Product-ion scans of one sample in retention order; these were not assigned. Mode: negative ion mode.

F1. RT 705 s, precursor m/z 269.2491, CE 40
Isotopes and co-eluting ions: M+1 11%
Mz=77.6154 | rel=10
Mz=269.2492 | rel=100

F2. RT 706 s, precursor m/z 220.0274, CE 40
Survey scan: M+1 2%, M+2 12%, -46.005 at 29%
Mz=88.0062 | rel=4
Mz=89.0024 | rel=7
Mz=104.9625 | rel=2
Mz=112.0811 | rel=2
Mz=117.9287 | rel=4
Mz=119.9244 | rel=2
Mz=137.1824 | rel=2
Mz=142.9258 | rel=3
Mz=143.9257 | rel=6
Mz=202.0166 | rel=3
Mz=202.8508 | rel=2
Mz=209.7660 | rel=2
Mz=220.0271 | rel=100

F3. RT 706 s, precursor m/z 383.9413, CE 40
Mz=59.0141 | rel=100
Mz=65.9265 | rel=19
Mz=129.0731 | rel=18
Mz=169.8277 | rel=20
Mz=242.1024 | rel=22
Mz=363.3515 | rel=26

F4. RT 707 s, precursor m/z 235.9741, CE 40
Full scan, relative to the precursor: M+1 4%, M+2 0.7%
Mz=59.0140 | rel=100
Mz=191.9844 | rel=7
Mz=235.9740 | rel=5

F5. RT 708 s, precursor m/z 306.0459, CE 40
Mz=64.0520 | rel=11
Mz=101.1300 | rel=17
Mz=130.0179 | rel=26
Mz=131.0145 | rel=41
Mz=142.8434 | rel=11
Mz=174.0244 | rel=93
Mz=175.0210 | rel=83
Mz=288.0355 | rel=100
Mz=306.0463 | rel=32

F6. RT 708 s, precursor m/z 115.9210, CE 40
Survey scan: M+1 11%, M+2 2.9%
Mz=99.9261 | rel=42
Mz=100.9262 | rel=1
Mz=115.9210 | rel=100

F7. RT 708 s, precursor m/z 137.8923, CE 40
Mz=55.8684 | rel=13
Mz=65.5808 | rel=12
Mz=68.9967 | rel=13
Mz=71.8488 | rel=12
Mz=75.3721 | rel=12
Mz=81.7577 | rel=11
Mz=93.2382 | rel=12
Mz=106.2303 | rel=11
Mz=137.8921 | rel=100

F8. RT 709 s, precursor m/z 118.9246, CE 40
Mz=55.9689 | rel=1
Mz=99.9261 | rel=2
Mz=101.9244 | rel=4
Mz=101.9306 | rel=1
Mz=102.9300 | rel=1
Mz=118.9246 | rel=100

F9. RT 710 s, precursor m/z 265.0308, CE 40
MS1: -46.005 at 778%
Mz=82.0946 | rel=5
Mz=125.0338 | rel=6
Mz=131.0141 | rel=13
Mz=133.0094 | rel=100
Mz=142.9252 | rel=10
Mz=220.9002 | rel=7
Mz=221.0244 | rel=16
Mz=247.0206 | rel=6
Mz=265.0314 | rel=21

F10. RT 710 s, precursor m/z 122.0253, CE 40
Mz=66.0351 | rel=41
Mz=94.0302 | rel=97
Mz=122.0253 | rel=100

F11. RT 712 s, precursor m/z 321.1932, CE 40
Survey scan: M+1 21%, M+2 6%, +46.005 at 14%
Mz=76.9703 | rel=48
Mz=94.9810 | rel=10
Mz=142.9259 | rel=15
Mz=150.9892 | rel=7
Mz=175.0208 | rel=7
Mz=239.8867 | rel=7
Mz=287.1497 | rel=7
Mz=302.2846 | rel=8
Mz=303.1822 | rel=43
Mz=305.1607 | rel=7
Mz=321.1927 | rel=100

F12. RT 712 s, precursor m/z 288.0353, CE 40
Mz=101.1306 | rel=12
Mz=142.9254 | rel=14
Mz=175.1580 | rel=13
Mz=288.0356 | rel=100

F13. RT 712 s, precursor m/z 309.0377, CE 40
Mz=142.9249 | rel=100
Mz=173.1881 | rel=59
Mz=177.0175 | rel=80
Mz=199.8505 | rel=73
Mz=225.8455 | rel=50
Mz=236.7794 | rel=58

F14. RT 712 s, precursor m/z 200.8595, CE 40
Mz=99.9261 | rel=100
Mz=100.9262 | rel=4
Mz=200.8597 | rel=70

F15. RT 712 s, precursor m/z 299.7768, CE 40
Mz=101.0563 | rel=9
Mz=183.1394 | rel=9
Mz=199.8521 | rel=100
Mz=205.0209 | rel=9
Mz=299.7779 | rel=44

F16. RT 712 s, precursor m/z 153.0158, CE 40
Mz=90.9460 | rel=5
Mz=133.0096 | rel=100
Mz=153.0166 | rel=20

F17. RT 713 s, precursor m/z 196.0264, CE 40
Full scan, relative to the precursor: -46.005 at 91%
Mz=74.8782 | rel=27
Mz=132.0133 | rel=100
Mz=133.0097 | rel=60
Mz=169.9719 | rel=31
Mz=176.0200 | rel=57

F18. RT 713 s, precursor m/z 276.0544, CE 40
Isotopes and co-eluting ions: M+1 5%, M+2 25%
Mz=70.0285 | rel=13
Mz=130.0175 | rel=86
Mz=131.0140 | rel=100
Mz=132.0136 | rel=12
Mz=142.9260 | rel=14
Mz=143.9253 | rel=12
Mz=144.0328 | rel=34
Mz=145.0295 | rel=26
Mz=232.0476 | rel=21
Mz=243.8532 | rel=11
Mz=247.2666 | rel=12
Mz=257.9124 | rel=12
Mz=258.0418 | rel=19
Mz=276.0555 | rel=49

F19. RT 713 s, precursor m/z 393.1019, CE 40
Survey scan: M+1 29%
Mz=99.9260 | rel=100
Mz=116.9292 | rel=27
Mz=171.9471 | rel=24
Mz=186.9683 | rel=8
Mz=218.9385 | rel=8
Mz=302.2922 | rel=8
Mz=325.8871 | rel=9
Mz=393.1033 | rel=57

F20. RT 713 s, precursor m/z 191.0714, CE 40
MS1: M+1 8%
Mz=59.0140 | rel=100
Mz=144.8667 | rel=8
Mz=148.9394 | rel=29
Mz=159.0447 | rel=10

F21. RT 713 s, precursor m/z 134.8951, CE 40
Mz=99.9260 | rel=6
Mz=117.9196 | rel=1
Mz=134.8950 | rel=100

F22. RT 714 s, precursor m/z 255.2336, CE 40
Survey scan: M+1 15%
Mz=63.8078 | rel=1
Mz=255.2337 | rel=100

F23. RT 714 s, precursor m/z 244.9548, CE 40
Mz=142.9253 | rel=100
Mz=143.9256 | rel=8
Mz=244.9555 | rel=42

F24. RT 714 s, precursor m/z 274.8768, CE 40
Mz=92.0690 | rel=11
Mz=129.0214 | rel=19
Mz=130.0180 | rel=61
Mz=131.0142 | rel=22
Mz=142.9253 | rel=100
Mz=144.0333 | rel=23
Mz=149.1229 | rel=11
Mz=169.0493 | rel=12
Mz=242.8507 | rel=40
Mz=260.8615 | rel=54

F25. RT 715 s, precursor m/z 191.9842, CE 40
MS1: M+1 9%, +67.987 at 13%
Mz=54.0037 | rel=4
Mz=54.9627 | rel=4
Mz=59.0140 | rel=100
Mz=147.8510 | rel=5

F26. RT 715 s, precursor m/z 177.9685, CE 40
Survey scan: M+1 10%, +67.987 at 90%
Mz=59.0140 | rel=100
Mz=98.0048 | rel=7
Mz=99.6573 | rel=7
Mz=143.0577 | rel=7
Mz=143.5860 | rel=8
Mz=145.4669 | rel=7

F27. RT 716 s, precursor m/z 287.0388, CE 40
Mz=95.1198 | rel=20
Mz=96.1137 | rel=21
Mz=99.8961 | rel=21
Mz=120.0697 | rel=26
Mz=142.9256 | rel=57
Mz=216.0313 | rel=24
Mz=287.0386 | rel=100

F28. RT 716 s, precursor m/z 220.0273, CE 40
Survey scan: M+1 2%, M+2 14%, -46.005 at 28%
Mz=64.9273 | rel=2
Mz=85.0059 | rel=3
Mz=87.0067 | rel=2
Mz=88.0061 | rel=5
Mz=89.0027 | rel=8
Mz=117.9285 | rel=3
Mz=118.9256 | rel=3
Mz=119.9236 | rel=2
Mz=142.9252 | rel=3
Mz=143.9251 | rel=5
Mz=148.0526 | rel=3
Mz=202.8519 | rel=4
Mz=205.1238 | rel=6
Mz=220.0271 | rel=100

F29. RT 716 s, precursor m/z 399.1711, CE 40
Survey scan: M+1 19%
Mz=64.4472 | rel=10
Mz=94.4005 | rel=11
Mz=154.9480 | rel=100
Mz=172.9592 | rel=11

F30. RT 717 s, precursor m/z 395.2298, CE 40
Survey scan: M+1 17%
Mz=59.0139 | rel=100
Mz=68.6688 | rel=61
Mz=92.6563 | rel=59
Mz=181.7397 | rel=65
Mz=183.3949 | rel=64
Mz=295.9020 | rel=63

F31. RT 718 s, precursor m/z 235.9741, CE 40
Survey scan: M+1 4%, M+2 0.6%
Mz=59.0140 | rel=100
Mz=191.9846 | rel=8
Mz=235.9742 | rel=5

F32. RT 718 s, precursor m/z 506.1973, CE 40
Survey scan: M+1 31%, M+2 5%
Mz=61.3781 | rel=58
Mz=80.6521 | rel=55
Mz=82.6200 | rel=70
Mz=106.8050 | rel=61
Mz=114.1782 | rel=62
Mz=143.3029 | rel=58
Mz=222.9692 | rel=59
Mz=302.2943 | rel=100

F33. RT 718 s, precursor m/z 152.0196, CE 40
Mz=69.9288 | rel=9
Mz=125.0622 | rel=8
Mz=132.0135 | rel=100
Mz=133.0098 | rel=42
Mz=152.0197 | rel=12

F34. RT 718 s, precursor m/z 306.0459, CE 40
Mz=130.0174 | rel=20
Mz=131.0137 | rel=20
Mz=174.0248 | rel=97
Mz=175.0202 | rel=74
Mz=244.0302 | rel=11
Mz=249.9271 | rel=13
Mz=282.0905 | rel=10
Mz=288.0356 | rel=100
Mz=294.7762 | rel=10
Mz=306.0457 | rel=23

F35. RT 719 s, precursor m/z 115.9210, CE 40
Mz=99.9260 | rel=38
Mz=115.9210 | rel=100

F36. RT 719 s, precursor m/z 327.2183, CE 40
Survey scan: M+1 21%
Mz=51.0603 | rel=43
Mz=52.8417 | rel=47
Mz=56.1953 | rel=44
Mz=59.0029 | rel=53
Mz=60.7158 | rel=47
Mz=88.7250 | rel=52
Mz=114.1696 | rel=58
Mz=154.3068 | rel=61
Mz=327.2162 | rel=100

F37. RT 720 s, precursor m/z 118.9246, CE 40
Mz=99.9262 | rel=2
Mz=101.9243 | rel=4
Mz=101.9305 | rel=1
Mz=118.9246 | rel=100

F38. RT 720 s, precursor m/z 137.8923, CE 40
Mz=54.6656 | rel=11
Mz=66.1079 | rel=10
Mz=67.3299 | rel=11
Mz=115.2649 | rel=10
Mz=124.7775 | rel=12
Mz=137.8920 | rel=100

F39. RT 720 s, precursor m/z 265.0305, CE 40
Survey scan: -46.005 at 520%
Mz=94.8941 | rel=6
Mz=131.0142 | rel=21
Mz=133.0095 | rel=100
Mz=142.9250 | rel=12
Mz=211.7942 | rel=7
Mz=221.0240 | rel=26
Mz=247.0210 | rel=10
Mz=265.0319 | rel=32

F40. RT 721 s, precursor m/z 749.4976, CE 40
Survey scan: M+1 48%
Mz=62.1663 | rel=95
Mz=90.8642 | rel=100
Mz=99.6094 | rel=100
Mz=259.5842 | rel=100

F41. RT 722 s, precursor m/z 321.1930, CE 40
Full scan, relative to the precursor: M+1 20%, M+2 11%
Mz=76.9701 | rel=40
Mz=94.9808 | rel=13
Mz=101.1404 | rel=6
Mz=150.9894 | rel=9
Mz=152.9669 | rel=5
Mz=185.8724 | rel=4
Mz=254.7202 | rel=4
Mz=287.1492 | rel=6
Mz=299.1717 | rel=4
Mz=303.1825 | rel=36
Mz=321.1930 | rel=100

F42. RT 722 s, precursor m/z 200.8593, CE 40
Mz=99.9261 | rel=100
Mz=100.9262 | rel=3
Mz=200.8597 | rel=67

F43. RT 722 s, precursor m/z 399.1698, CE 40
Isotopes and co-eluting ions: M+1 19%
Mz=73.0288 | rel=8
Mz=154.9478 | rel=100
Mz=172.9592 | rel=9
Mz=187.8562 | rel=8
Mz=244.9035 | rel=7

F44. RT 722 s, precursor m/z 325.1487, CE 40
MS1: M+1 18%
Mz=68.1006 | rel=5
Mz=80.9650 | rel=5
Mz=96.9607 | rel=10
Mz=101.1333 | rel=7
Mz=103.0735 | rel=6
Mz=149.1223 | rel=7
Mz=152.1393 | rel=5
Mz=183.0119 | rel=47
Mz=325.1470 | rel=100

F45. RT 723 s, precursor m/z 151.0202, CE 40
Mz=62.0322 | rel=6
Mz=99.1277 | rel=6
Mz=115.1035 | rel=5
Mz=118.8998 | rel=8
Mz=119.9410 | rel=5
Mz=128.8788 | rel=5
Mz=131.0141 | rel=100
Mz=132.0135 | rel=25
Mz=136.0172 | rel=17

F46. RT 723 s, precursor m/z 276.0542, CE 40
Mz=51.9731 | rel=10
Mz=66.9215 | rel=9
Mz=78.9131 | rel=11
Mz=130.0175 | rel=76
Mz=131.0141 | rel=100
Mz=142.9257 | rel=26
Mz=143.9263 | rel=17
Mz=144.0332 | rel=27
Mz=145.0297 | rel=28
Mz=159.1720 | rel=9
Mz=232.0466 | rel=31
Mz=258.0446 | rel=15
Mz=261.8625 | rel=14
Mz=276.0546 | rel=52

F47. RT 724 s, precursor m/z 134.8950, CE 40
Mz=99.9262 | rel=6
Mz=117.9190 | rel=1
Mz=134.8950 | rel=100

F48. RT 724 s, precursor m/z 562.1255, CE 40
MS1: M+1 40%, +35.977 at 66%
Mz=129.8955 | rel=21
Mz=216.8324 | rel=18
Mz=302.2798 | rel=41
Mz=302.3131 | rel=23
Mz=502.1059 | rel=100

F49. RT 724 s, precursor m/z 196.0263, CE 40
Mz=65.0017 | rel=66
Mz=132.0131 | rel=100
Mz=133.0093 | rel=76
Mz=176.0196 | rel=70
Mz=178.0147 | rel=47

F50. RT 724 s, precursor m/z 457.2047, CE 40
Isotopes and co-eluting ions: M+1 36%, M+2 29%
Mz=62.9146 | rel=35
Mz=74.8742 | rel=34
Mz=75.0262 | rel=42
Mz=97.0299 | rel=93
Mz=109.0307 | rel=37
Mz=119.0510 | rel=100
Mz=129.8953 | rel=35
Mz=176.8377 | rel=34
Mz=185.0631 | rel=39
Mz=323.2951 | rel=36
Mz=359.8577 | rel=32

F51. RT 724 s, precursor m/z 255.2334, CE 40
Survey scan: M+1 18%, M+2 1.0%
Mz=255.1578 | rel=1
Mz=255.2336 | rel=100
Mz=255.2971 | rel=1

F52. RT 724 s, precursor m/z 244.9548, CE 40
Mz=142.9253 | rel=100
Mz=143.9255 | rel=7
Mz=244.9550 | rel=51

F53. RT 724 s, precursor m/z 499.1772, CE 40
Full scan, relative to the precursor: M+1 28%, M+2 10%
Mz=201.0674 | rel=9
Mz=279.2708 | rel=10
Mz=302.2848 | rel=10
Mz=499.1781 | rel=100

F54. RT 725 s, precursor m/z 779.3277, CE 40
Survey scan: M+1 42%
Mz=119.0510 | rel=18
Mz=302.3064 | rel=41
Mz=364.2751 | rel=19
Mz=487.1288 | rel=20
Mz=755.7883 | rel=19
Mz=779.3261 | rel=100

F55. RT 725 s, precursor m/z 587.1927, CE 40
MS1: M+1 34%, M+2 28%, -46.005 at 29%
Mz=62.9260 | rel=42
Mz=80.9609 | rel=47
Mz=175.0212 | rel=100
Mz=222.2099 | rel=48
Mz=548.9371 | rel=50

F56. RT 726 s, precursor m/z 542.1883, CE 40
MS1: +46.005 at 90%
Mz=86.9141 | rel=19
Mz=130.0170 | rel=100
Mz=131.0143 | rel=41
Mz=135.8338 | rel=19
Mz=184.9977 | rel=23
Mz=291.1669 | rel=24
Mz=475.2902 | rel=21

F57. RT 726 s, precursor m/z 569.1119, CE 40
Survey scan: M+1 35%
Mz=64.9427 | rel=16
Mz=142.9250 | rel=100
Mz=295.0237 | rel=22
Mz=420.0705 | rel=22
Mz=533.4126 | rel=19

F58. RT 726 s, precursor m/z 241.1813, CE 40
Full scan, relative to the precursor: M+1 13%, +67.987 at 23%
Mz=59.0140 | rel=22
Mz=140.9313 | rel=14
Mz=141.9287 | rel=28
Mz=142.9257 | rel=7
Mz=197.1537 | rel=5
Mz=241.1816 | rel=100

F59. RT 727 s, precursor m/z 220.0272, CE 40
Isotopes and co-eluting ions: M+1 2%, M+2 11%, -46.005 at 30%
Mz=86.0101 | rel=2
Mz=87.0071 | rel=3
Mz=88.0059 | rel=4
Mz=89.0027 | rel=8
Mz=117.9290 | rel=3
Mz=118.9257 | rel=2
Mz=143.9253 | rel=4
Mz=175.9509 | rel=2
Mz=202.0161 | rel=2
Mz=202.8515 | rel=2
Mz=220.0271 | rel=100

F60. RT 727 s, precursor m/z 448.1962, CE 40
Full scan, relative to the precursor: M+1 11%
Mz=52.9778 | rel=34
Mz=59.0140 | rel=100
Mz=61.0183 | rel=39
Mz=68.9681 | rel=39
Mz=121.1607 | rel=37

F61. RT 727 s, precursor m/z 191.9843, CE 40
Mz=52.1137 | rel=5
Mz=59.0140 | rel=100
Mz=70.0825 | rel=4
Mz=107.9272 | rel=7
Mz=141.2442 | rel=5

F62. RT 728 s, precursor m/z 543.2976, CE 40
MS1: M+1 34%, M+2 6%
Mz=83.1192 | rel=16
Mz=131.0133 | rel=39
Mz=149.0235 | rel=15
Mz=157.1243 | rel=100
Mz=210.1203 | rel=19
Mz=302.2795 | rel=16
Mz=302.3101 | rel=18
Mz=482.1010 | rel=18

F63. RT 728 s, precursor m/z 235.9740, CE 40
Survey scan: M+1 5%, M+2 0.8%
Mz=59.0140 | rel=100
Mz=191.9843 | rel=8
Mz=235.9740 | rel=5

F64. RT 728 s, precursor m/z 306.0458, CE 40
Mz=66.0518 | rel=9
Mz=78.8800 | rel=11
Mz=90.0604 | rel=11
Mz=130.0177 | rel=10
Mz=131.0143 | rel=36
Mz=154.8655 | rel=9
Mz=174.0244 | rel=94
Mz=175.0207 | rel=91
Mz=218.0296 | rel=11
Mz=244.0277 | rel=15
Mz=288.0350 | rel=100
Mz=302.2729 | rel=12
Mz=302.3057 | rel=14
Mz=306.0435 | rel=36

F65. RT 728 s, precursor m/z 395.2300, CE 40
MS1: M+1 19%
Mz=56.2363 | rel=64
Mz=58.2715 | rel=51
Mz=59.0138 | rel=100
Mz=88.4991 | rel=70
Mz=90.4007 | rel=61
Mz=101.1293 | rel=63
Mz=106.7115 | rel=67
Mz=158.7115 | rel=59
Mz=315.0017 | rel=67

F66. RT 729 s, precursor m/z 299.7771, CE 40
Mz=68.2581 | rel=12
Mz=71.0950 | rel=10
Mz=199.8515 | rel=100
Mz=299.7773 | rel=47

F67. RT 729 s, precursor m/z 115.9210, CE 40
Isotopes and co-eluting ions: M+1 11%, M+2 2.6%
Mz=99.9261 | rel=40
Mz=115.9210 | rel=100

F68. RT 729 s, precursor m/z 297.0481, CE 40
Mz=82.0674 | rel=43
Mz=101.1316 | rel=54
Mz=116.9286 | rel=71
Mz=144.9262 | rel=54
Mz=149.0101 | rel=92
Mz=278.9973 | rel=64
Mz=297.0472 | rel=100

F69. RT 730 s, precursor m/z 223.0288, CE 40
Mz=74.9911 | rel=13
Mz=89.0028 | rel=4
Mz=93.0019 | rel=4
Mz=149.0105 | rel=11
Mz=151.0412 | rel=5
Mz=166.0642 | rel=14
Mz=195.1396 | rel=10
Mz=223.0291 | rel=100

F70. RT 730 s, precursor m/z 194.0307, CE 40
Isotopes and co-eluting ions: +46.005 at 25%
Mz=54.2741 | rel=45
Mz=59.0140 | rel=100
Mz=81.2705 | rel=65
Mz=83.3737 | rel=61
Mz=104.7704 | rel=51
Mz=130.0175 | rel=52
Mz=176.8961 | rel=69

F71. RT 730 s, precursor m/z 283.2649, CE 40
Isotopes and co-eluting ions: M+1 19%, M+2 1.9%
Mz=219.1406 | rel=2
Mz=283.2649 | rel=100

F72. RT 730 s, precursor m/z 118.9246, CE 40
Mz=99.9257 | rel=2
Mz=100.9251 | rel=1
Mz=101.9242 | rel=4
Mz=101.9306 | rel=1
Mz=118.9246 | rel=100

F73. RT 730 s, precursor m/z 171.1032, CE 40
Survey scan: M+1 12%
Mz=127.1133 | rel=7
Mz=171.1031 | rel=100

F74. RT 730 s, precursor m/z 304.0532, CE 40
Mz=124.9795 | rel=29
Mz=173.0280 | rel=100
Mz=174.0242 | rel=79
Mz=286.0420 | rel=94
Mz=287.0381 | rel=35
Mz=302.2979 | rel=42

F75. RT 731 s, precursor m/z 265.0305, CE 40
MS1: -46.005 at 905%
Mz=129.9035 | rel=6
Mz=131.0140 | rel=26
Mz=133.0095 | rel=100
Mz=134.0082 | rel=5
Mz=142.9254 | rel=19
Mz=157.0530 | rel=6
Mz=221.0241 | rel=25
Mz=249.7905 | rel=6
Mz=265.0306 | rel=32

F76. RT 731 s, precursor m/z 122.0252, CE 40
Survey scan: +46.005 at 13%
Mz=66.0350 | rel=51
Mz=72.9137 | rel=15
Mz=94.0302 | rel=100
Mz=102.9590 | rel=16
Mz=122.0254 | rel=83

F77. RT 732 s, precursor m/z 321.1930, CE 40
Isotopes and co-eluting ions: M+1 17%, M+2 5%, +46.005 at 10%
Mz=74.9910 | rel=5
Mz=76.9703 | rel=48
Mz=80.9652 | rel=10
Mz=93.0018 | rel=5
Mz=94.9808 | rel=12
Mz=134.9944 | rel=4
Mz=142.9259 | rel=5
Mz=150.9893 | rel=9
Mz=175.0219 | rel=4
Mz=287.1503 | rel=5
Mz=303.0486 | rel=4
Mz=303.1814 | rel=41
Mz=305.1615 | rel=5
Mz=321.1929 | rel=100

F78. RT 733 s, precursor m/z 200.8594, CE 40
Mz=99.9261 | rel=100
Mz=100.9263 | rel=3
Mz=200.8597 | rel=70

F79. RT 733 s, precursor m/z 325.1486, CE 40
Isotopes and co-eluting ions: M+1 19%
Mz=88.0057 | rel=11
Mz=183.0126 | rel=57
Mz=230.8080 | rel=10
Mz=302.2998 | rel=20
Mz=325.1474 | rel=100

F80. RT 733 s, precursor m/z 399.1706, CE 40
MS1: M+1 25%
Mz=57.9903 | rel=4
Mz=139.9158 | rel=5
Mz=154.9477 | rel=100
Mz=172.9579 | rel=8
Mz=199.8528 | rel=6
Mz=383.0815 | rel=6
Mz=399.1688 | rel=9

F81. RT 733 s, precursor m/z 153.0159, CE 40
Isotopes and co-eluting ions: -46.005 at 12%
Mz=80.9321 | rel=5
Mz=133.0095 | rel=100
Mz=153.0165 | rel=17

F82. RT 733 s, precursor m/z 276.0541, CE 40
Mz=75.1002 | rel=8
Mz=101.1390 | rel=9
Mz=130.0177 | rel=73
Mz=131.0141 | rel=100
Mz=142.9256 | rel=9
Mz=143.9261 | rel=12
Mz=144.0332 | rel=32
Mz=145.0294 | rel=46
Mz=232.0472 | rel=20
Mz=243.8478 | rel=10
Mz=261.8630 | rel=12
Mz=276.0558 | rel=45

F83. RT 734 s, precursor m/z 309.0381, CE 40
Mz=95.8842 | rel=52
Mz=142.9249 | rel=100
Mz=177.0170 | rel=74
Mz=233.9470 | rel=58
Mz=291.0292 | rel=69

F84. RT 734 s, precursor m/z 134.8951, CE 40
Mz=91.8643 | rel=1
Mz=99.9260 | rel=6
Mz=117.9186 | rel=1
Mz=134.8950 | rel=100

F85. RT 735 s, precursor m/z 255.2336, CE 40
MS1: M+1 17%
Mz=63.8078 | rel=1
Mz=255.2336 | rel=100

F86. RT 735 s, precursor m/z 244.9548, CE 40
Mz=142.9253 | rel=100
Mz=143.9252 | rel=8
Mz=244.9552 | rel=48

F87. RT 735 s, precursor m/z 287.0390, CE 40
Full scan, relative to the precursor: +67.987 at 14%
Mz=118.0227 | rel=18
Mz=142.9254 | rel=43
Mz=287.0386 | rel=100

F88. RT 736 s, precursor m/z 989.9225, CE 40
Mz=69.9246 | rel=58
Mz=96.0093 | rel=90
Mz=128.0357 | rel=100
Mz=208.1103 | rel=64
Mz=239.7530 | rel=55
Mz=698.8410 | rel=73

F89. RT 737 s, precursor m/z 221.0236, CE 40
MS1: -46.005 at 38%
Mz=87.0065 | rel=3
Mz=89.0024 | rel=9
Mz=127.0404 | rel=2
Mz=142.9246 | rel=2
Mz=177.0165 | rel=2
Mz=185.8186 | rel=2
Mz=200.9813 | rel=2
Mz=221.0235 | rel=100

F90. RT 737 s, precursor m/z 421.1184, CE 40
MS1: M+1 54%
Mz=95.0265 | rel=20
Mz=242.1112 | rel=26
Mz=251.9242 | rel=38
Mz=355.0122 | rel=23
Mz=396.1903 | rel=24
Mz=421.1229 | rel=100

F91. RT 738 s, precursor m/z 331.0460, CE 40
Mz=142.9254 | rel=100
Mz=151.1479 | rel=28
Mz=172.9523 | rel=28
Mz=313.0375 | rel=31
Mz=331.0461 | rel=39

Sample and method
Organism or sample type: Mus musculus
Acquired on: Thermo Q Exactive HF hybrid Orbitrap
Preparation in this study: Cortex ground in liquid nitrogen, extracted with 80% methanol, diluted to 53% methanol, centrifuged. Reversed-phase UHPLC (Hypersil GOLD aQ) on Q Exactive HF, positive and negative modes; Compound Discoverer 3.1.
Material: anterior cingulate cortex
Strain: FVB129 (wild-type control for FMR1)
Genotype: wild type
Run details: treatment: WT; sample source: Anterior Cingulate Cortex
Study: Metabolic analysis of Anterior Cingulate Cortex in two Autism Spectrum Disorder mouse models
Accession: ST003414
